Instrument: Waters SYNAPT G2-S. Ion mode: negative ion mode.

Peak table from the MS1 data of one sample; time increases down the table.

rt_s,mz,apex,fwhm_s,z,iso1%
1063,328.9067,3.2e2,4,-,-
1064,262.8566,4.3e2,3,-,-
1064,444.8686,3.4e2,8,-,-
1064,161.8938,4.2e2,4,-,-
1066,196.9207,4.5e2,13,-,-
1067,368.8902,4.2e2,5,-,-
1067,230.9552,3.8e2,4,-,-
1067,332.8742,3.4e2,4,-,-
1067,582.8768,3.5e2,3,-,-
1067,324.9214,3.3e2,1,-,-
1068,328.9003,3.6e2,3,-,-
1069,234.8718,4.5e2,9,-,-
1069,272.8818,7.3e2,1,-,-
1069,322.9135,5.0e2,3,-,-
1069,460.8363,4.7e2,2,-,-
1069,528.8242,3.8e2,3,-,-
1069,332.8804,3.2e2,1,-,-
1069,466.8531,8.2e2,5,-,-
1070,292.9863,4.3e2,1,-,-
1070,224.9129,3.5e2,1,-,-
1070,164.8958,4.1e2,3,-,-
1070,218.9826,5.5e2,2,-,-
1070,178.9792,5.1e2,4,-,-
1070,290.9473,3.7e2,6,-,-
1070,243.8796,5.2e2,2,-,-
1070,324.8624,4.4e2,4,-,-
1070,226.9664,3.8e2,1,-,-
1071,195.9130,3.3e2,4,-,-
1072,396.8899,3.7e2,2,-,-
1072,195.9052,4.5e2,2,-,-
1072,462.8771,4.7e2,1,-,-
1072,360.9770,3.6e2,1,-,-
1072,182.9543,4.0e2,1,-,-
1073,89.0249,3.9e2,5,-,-
1074,460.8349,4.2e2,5,-,-
1074,206.9722,4.3e2,1,-,-
1074,444.8716,4.1e2,2,-,-
1075,157.0120,4.4e2,3,-,-
1075,230.9557,4.0e2,2,-,-
1075,226.9663,3.4e2,1,-,-
1075,238.8701,4.1e2,5,-,-
1075,228.9594,3.7e2,1,-,-
1075,161.8940,3.8e2,3,-,-
1075,184.8764,6.0e2,2,-,-
1075,186.9308,4.0e2,1,-,-
1075,388.8730,3.2e2,3,-,-
1076,320.8883,4.1e2,1,-,-
1076,322.9115,3.9e2,2,-,-
1076,328.9030,4.4e2,10,-,-
1076,152.9784,3.4e2,2,-,-
1076,520.9085,9.0e2,4,-,-
1077,408.8226,4.0e2,11,-,-
1077,228.9603,4.9e2,3,-,-
1077,292.9862,4.4e2,3,-,-
1077,256.9564,3.6e2,1,-,-
1080,602.8251,4.9e2,6,-,-
1080,352.9203,3.2e2,5,-,-
1080,156.8946,6.1e2,3,-,-
1080,430.8375,3.4e2,7,-,-
1081,238.9303,4.4e2,5,-,-
1081,332.8758,3.7e2,2,-,-
1081,464.8784,3.3e2,3,-,-
1081,157.0116,4.5e2,11,-,-
1081,192.9289,3.7e2,3,-,-
1081,154.9602,3.3e2,6,-,-
1081,528.8242,3.5e2,2,-,-
1081,260.9152,3.5e2,3,-,-
1082,446.9034,6.8e2,8,-,-
1082,256.9554,4.2e2,2,-,-
1082,234.8713,3.6e2,14,-,-
1082,132.8676,5.2e2,1,-,-
1082,358.8727,5.1e2,3,-,-
1082,324.8625,3.3e2,1,-,-
1083,178.9775,4.2e2,4,-,-
1083,154.9468,3.5e2,3,-,-
1083,466.8533,7.7e2,14,-,-
1083,462.8782,3.8e2,4,-,-
1083,244.8870,3.4e2,6,-,-
1083,444.8712,3.2e2,5,-,-
1083,297.8997,3.2e2,2,-,-
1084,588.8932,5.4e2,4,-,-
1084,134.9883,3.3e2,4,-,-
1084,426.9218,3.2e2,5,-,-
1084,196.9200,4.5e2,2,-,-
1084,536.8371,3.8e2,5,-,-
1084,408.8193,3.5e2,1,-,-
1085,339.8661,4.5e2,1,-,-
1085,290.9475,3.2e2,2,-,-
1086,195.9055,3.9e2,2,-,-
1086,289.8843,4.0e2,13,-,-
1087,396.8894,4.7e2,2,-,-
1087,116.9286,3.9e2,3,-,-
1088,524.8419,3.3e2,1,-,-
1089,320.8853,6.6e2,2,-,-
1089,596.8059,3.8e2,2,-,-
1089,186.8753,3.5e2,1,-,-
1089,602.8286,3.9e2,4,-,-
1089,324.9229,3.5e2,3,-,-
1089,292.9858,3.4e2,2,-,-
1089,460.8356,3.3e2,8,-,-
1089,238.9309,3.3e2,2,-,-
1089,324.8654,3.2e2,5,-,-
1089,192.9286,3.9e2,2,-,-
1089,226.9107,3.4e2,2,-,-
1090,528.8244,4.3e2,4,-,-
1090,376.8840,4.1e2,1,-,-
1090,582.8782,4.3e2,4,-,-
1090,408.8229,3.8e2,5,-,-
1090,588.8988,3.8e2,2,-,-
1090,186.9393,4.4e2,4,-,-
1090,195.9119,3.3e2,7,-,-
1090,210.9491,6.0e2,5,-,-
1090,390.8994,4.2e2,5,-,-
1090,290.9474,4.1e2,4,-,-
1090,284.9312,3.1e2,5,-,-
1093,156.8948,4.3e2,4,-,-
1093,260.9317,3.2e2,3,-,-
1093,462.8747,4.3e2,5,-,-
1093,239.8710,3.1e2,5,-,-
1094,244.8865,4.3e2,1,-,-
1094,598.8499,3.2e2,7,-,-
1094,304.9141,5.3e2,3,-,-
1094,352.9174,3.2e2,3,-,-
1095,248.9099,3.6e2,4,-,-
1095,254.9254,9.2e2,1,-,-
1095,588.8960,7.1e2,2,-,-
1095,164.9271,3.5e2,2,-,-
1095,328.9030,5.7e2,3,-,-
1095,161.8934,3.4e2,5,-,-
1096,322.9121,4.7e2,7,-,-
1096,582.8791,3.8e2,3,-,-
1096,360.9729,3.2e2,3,-,-
1096,158.9781,3.2e2,5,-,-
1097,272.8816,4.9e2,4,-,-
1097,520.9035,5.3e2,2,-,-
1098,290.9486,3.3e2,4,-,-
1098,238.8699,4.9e2,2,-,-
1099,602.8334,3.8e2,2,-,-
1099,161.8939,3.6e2,5,-,-
1099,157.0117,4.6e2,5,-,-
1099,256.9542,3.2e2,2,-,-
1099,228.9592,4.0e2,2,-,-
1099,206.9722,3.3e2,7,-,-
1099,234.8718,4.3e2,5,-,-
1099,237.8704,3.9e2,2,-,-
1099,368.8893,3.8e2,7,-,-
1099,602.8266,3.7e2,8,-,-
1100,396.8890,6.0e2,2,-,-
1100,498.8257,3.4e2,1,-,-
1100,304.9127,6.1e2,7,-,-
1100,272.8819,4.3e2,4,-,-
1100,134.9878,3.2e2,10,-,-
1101,528.8229,3.4e2,4,-,-
1101,156.9556,3.4e2,1,-,-
1101,182.9544,4.1e2,8,-,-
1101,186.9391,4.2e2,2,-,-
1101,136.9837,4.1e2,4,-,-
1101,328.9053,3.2e2,6,-,-
1102,289.8853,3.8e2,4,-,-
1102,178.9777,6.4e2,1,-,-
1102,195.9128,3.9e2,2,-,-
1102,339.8665,3.4e2,1,-,-
1103,317.9500,3.4e2,4,-,-
1103,224.9127,3.3e2,3,-,-
1104,392.8487,4.2e2,5,-,-
1104,146.9614,7.6e2,7,-,-
1104,239.9028,5.5e2,6,-,-
1104,360.9737,3.5e2,6,-,-
1104,392.9095,4.6e2,1,-,-
1104,262.8559,3.4e2,8,-,-
1106,102.9573,4.4e2,3,-,-
1106,456.8554,3.9e2,3,-,-
1106,514.8942,3.9e2,3,-,-
1106,388.8714,3.4e2,5,-,-
1107,352.9194,3.2e2,3,-,-
1107,158.8929,4.0e2,3,-,-
1108,218.9819,5.7e2,3,-,-
1108,240.8708,5.2e2,4,-,-
1109,534.8406,7.8e2,7,-,-
1109,159.8939,5.1e2,2,-,-
1109,256.9548,3.2e2,6,-,-
1109,444.8724,4.0e2,3,-,-
1109,340.8346,3.4e2,2,-,-
1110,160.8923,5.6e2,5,-,-
1110,358.8740,4.1e2,1,-,-
1111,460.8363,5.0e2,1,-,-
1111,102.9568,3.9e2,2,-,-
1111,156.9555,3.3e2,2,-,-
1112,332.8676,4.4e2,3,-,-
1112,196.9043,3.4e2,3,-,-
1112,151.9233,3.3e2,5,-,-
1113,460.8361,4.0e2,4,-,-
1114,238.9310,4.9e2,4,-,-
1114,306.9176,3.6e2,2,-,-
1114,400.8576,3.3e2,8,-,-
1115,300.9030,3.7e2,2,-,-
1116,290.9478,4.3e2,5,-,-
1116,514.8913,6.0e2,7,-,-
1116,186.9388,4.9e2,1,-,-
1116,244.8879,4.8e2,1,-,-
1116,656.8807,4.0e2,3,-,-
1116,192.9302,4.2e2,1,-,-
1116,144.9597,3.2e2,2,-,-
1117,102.9491,6.8e2,2,-,-
1117,240.8708,5.0e2,5,-,-
1117,582.8781,3.9e2,6,-,-
1117,160.8933,4.9e2,4,-,-
1117,462.8765,3.7e2,5,-,-
1117,228.9595,3.2e2,1,-,-
1118,322.9126,5.4e2,4,-,-
1118,396.8890,4.0e2,5,-,-
1118,188.9492,4.2e2,2,-,-
1118,238.8689,4.1e2,5,-,-
1118,158.9787,3.3e2,5,-,-
1120,254.9256,8.1e2,5,-,-
1120,358.8730,4.4e2,5,-,-
1121,248.9087,3.6e2,10,-,-
1121,232.9159,3.6e2,4,-,-
1121,358.8764,5.3e2,3,-,-
1122,164.8953,4.2e2,8,-,-
1122,368.8873,4.5e2,2,-,-
1122,230.9561,4.5e2,3,-,-
1122,339.8671,3.4e2,3,-,-
1123,392.8484,3.3e2,6,-,-
1123,234.8716,4.5e2,2,-,-
1123,156.8949,4.3e2,2,-,-
1123,102.9571,4.0e2,6,-,-
1124,474.8512,3.5e2,2,-,-
1124,400.8631,3.3e2,1,-,-
1124,324.9244,3.4e2,4,-,-
1124,444.8715,3.4e2,3,-,-
1124,352.9180,6.1e2,1,-,-
1124,396.8897,4.9e2,1,-,-
1124,300.9027,3.4e2,2,-,-
1125,284.9309,3.9e2,8,-,-
1126,426.9211,4.3e2,2,-,-
1126,400.8651,4.1e2,2,-,-
1126,195.9040,3.6e2,2,-,-
1126,289.8848,5.1e2,4,-,-
1126,322.9083,3.3e2,3,-,-
1127,598.8504,3.7e2,9,-,-
1127,157.0113,5.6e2,1,-,-
1127,328.9033,4.8e2,4,-,-
1127,468.8512,3.2e2,2,-,-
1127,248.9090,4.4e2,3,-,-
1128,588.8948,6.2e2,2,-,-
1128,236.8697,3.6e2,3,-,-
1129,230.9561,4.2e2,1,-,-
1129,240.8707,4.9e2,2,-,-
1129,358.8736,4.5e2,14,-,-
1129,164.9276,3.3e2,6,-,-
1130,160.8925,4.9e2,4,-,-
1130,290.9479,3.9e2,7,-,-
1130,460.8361,3.9e2,6,-,-
1130,188.9330,3.4e2,3,-,-
1130,136.9835,3.3e2,4,-,-
1130,360.9729,3.2e2,15,-,-
1131,148.8997,6.9e2,2,-,-
1131,656.8832,3.2e2,3,-,-
1133,184.8763,4.9e2,2,-,-
1134,195.9123,4.4e2,1,-,-
1134,408.8218,3.2e2,6,-,-
1134,294.8288,3.3e2,6,-,-
1135,320.8856,6.0e2,6,-,-
1135,192.9286,4.3e2,5,-,-
1135,324.8619,3.5e2,2,-,-
1136,368.8898,4.2e2,6,-,-
1136,284.9290,3.8e2,2,-,-
1136,240.8700,5.6e2,2,-,-
1136,340.8346,3.8e2,5,-,-
1136,89.0246,4.1e2,3,-,-
1137,186.9390,4.3e2,2,-,-
1137,582.8780,5.3e2,2,-,-
1137,397.8581,3.4e2,1,-,-
1138,304.9128,6.4e2,3,-,-
1138,528.8208,3.2e2,3,-,-
1138,306.9181,3.3e2,1,-,-
1138,116.9286,4.7e2,6,-,-
1138,164.9283,4.5e2,2,-,-
1139,289.8851,3.8e2,7,-,-
1139,238.8695,3.5e2,6,-,-
1139,300.9032,3.2e2,3,-,-
1140,514.8905,5.2e2,5,-,-
1140,426.9212,3.7e2,8,-,-
1140,248.9088,3.4e2,5,-,-
1141,534.8433,6.0e2,3,-,-
1141,184.8760,4.3e2,3,-,-
1141,102.9493,5.2e2,4,-,-
1141,292.9859,3.7e2,7,-,-
1141,306.9184,3.6e2,2,-,-
1142,376.8876,3.3e2,3,-,-
1142,530.8593,3.7e2,4,-,-
1142,238.9307,3.5e2,1,-,-
1143,182.9552,4.9e2,1,-,-
1143,392.8490,3.2e2,1,-,-
1143,534.8390,7.3e2,5,-,-
1143,339.8655,4.3e2,1,-,-
1143,156.9553,3.1e2,2,-,-
1143,157.0123,5.1e2,2,-,-
1143,236.8688,3.3e2,2,-,-
1144,240.8708,5.5e2,4,-,-
1146,358.8744,5.2e2,3,-,-
1147,670.8201,3.3e2,4,-,-
1147,116.9285,4.2e2,3,-,-
1147,234.8714,3.8e2,10,-,-
1147,328.9003,3.5e2,2,-,-
1148,289.8855,4.4e2,2,-,-
1148,195.9079,3.1e2,1,-,-
1148,206.9728,4.7e2,5,-,-
1148,460.8364,3.6e2,2,-,-
1148,232.9178,3.2e2,3,-,-
1148,248.9099,4.6e2,3,-,-
1148,134.8654,4.3e2,4,-,-
1148,254.9162,3.2e2,2,-,-
1148,602.8307,3.3e2,5,-,-
1149,352.9179,3.5e2,9,-,-
1149,528.8244,3.2e2,5,-,-
1149,254.9257,8.8e2,6,-,-
1150,89.0245,3.9e2,1,-,-
1151,588.8943,5.8e2,2,-,-
1151,322.9131,5.7e2,2,-,-
1151,612.7825,3.5e2,3,-,-
1151,161.8942,3.6e2,4,-,-
1151,520.9104,4.7e2,3,-,-
1151,396.8933,3.3e2,2,-,-
1151,196.9212,3.8e2,5,-,-
1152,230.9550,4.5e2,2,-,-
1152,358.8775,3.6e2,5,-,-
1153,243.8799,4.7e2,6,-,-
1153,514.8915,5.4e2,2,-,-
1153,239.9021,6.6e2,1,-,-
1153,332.8794,3.6e2,3,-,-
1154,102.9488,6.9e2,7,-,-
1154,290.8887,3.2e2,4,-,-
1154,602.8258,4.2e2,6,-,-
1155,396.8895,4.6e2,1,-,-
1155,238.8701,3.3e2,7,-,-
1155,392.8508,4.2e2,2,-,-
1155,159.8938,4.0e2,3,-,-
1155,148.8999,6.1e2,5,-,-
1155,368.8905,4.8e2,7,-,-
1156,256.9545,5.2e2,2,-,-
1156,210.9496,5.0e2,3,-,-
1156,444.8710,3.9e2,9,-,-
1156,262.8550,3.9e2,3,-,-
1156,178.9777,4.8e2,3,-,-
1156,300.9034,3.9e2,1,-,-
1156,462.8768,3.8e2,2,-,-
1157,582.8780,4.1e2,7,-,-
1157,249.9638,3.4e2,5,-,-
1158,460.8373,5.5e2,6,-,-
1160,326.9041,9.2e2,4,-,-
1160,322.9128,8.3e2,3,-,-
1161,239.9047,4.1e2,3,-,-
1161,422.8385,3.3e2,4,-,-
1161,156.8947,3.4e2,10,-,-
1162,332.8711,5.1e2,4,-,-
1162,159.8938,3.2e2,7,-,-
1163,396.8900,3.8e2,4,-,-
1163,186.9388,5.1e2,2,-,-
1163,328.9027,4.0e2,3,-,-
1163,444.8668,3.5e2,3,-,-
1163,290.9485,4.4e2,7,-,-
1164,134.8656,4.5e2,15,-,-
1164,450.8817,3.9e2,2,-,-
1165,304.9134,6.4e2,4,-,-
1165,352.9197,4.6e2,5,-,-
1165,89.0248,3.5e2,3,-,-
1165,260.9159,3.1e2,4,-,-
1165,446.9045,7.0e2,13,-,-
1165,656.8822,3.7e2,1,-,-
1165,243.8809,3.1e2,3,-,-
1166,230.9581,4.2e2,2,-,-
1166,462.8769,4.0e2,4,-,-
1166,134.9878,3.4e2,1,-,-
1167,324.9223,3.8e2,6,-,-
1167,238.9322,4.8e2,2,-,-
1167,444.8711,3.6e2,4,-,-
1168,160.8927,4.1e2,3,-,-
1168,186.8737,3.2e2,1,-,-
1168,392.8498,3.3e2,12,-,-
1168,218.9818,5.7e2,4,-,-
1168,164.9280,4.1e2,5,-,-
1169,178.9780,5.4e2,5,-,-
1170,324.8639,5.2e2,2,-,-
1171,239.9033,5.7e2,6,-,-
1171,132.8684,4.7e2,1,-,-
1171,156.9555,4.1e2,1,-,-
1171,328.9040,4.4e2,3,-,-
1173,300.9026,3.2e2,8,-,-
1174,102.9490,6.0e2,4,-,-
1174,272.8814,6.2e2,2,-,-
1174,230.9554,4.9e2,3,-,-
1174,444.8701,3.4e2,1,-,-
1175,588.8945,7.0e2,6,-,-
1175,116.9285,4.0e2,2,-,-
1176,157.0112,5.7e2,3,-,-
1176,582.8765,5.4e2,2,-,-
1176,284.9308,4.0e2,2,-,-
1176,324.9234,3.5e2,5,-,-
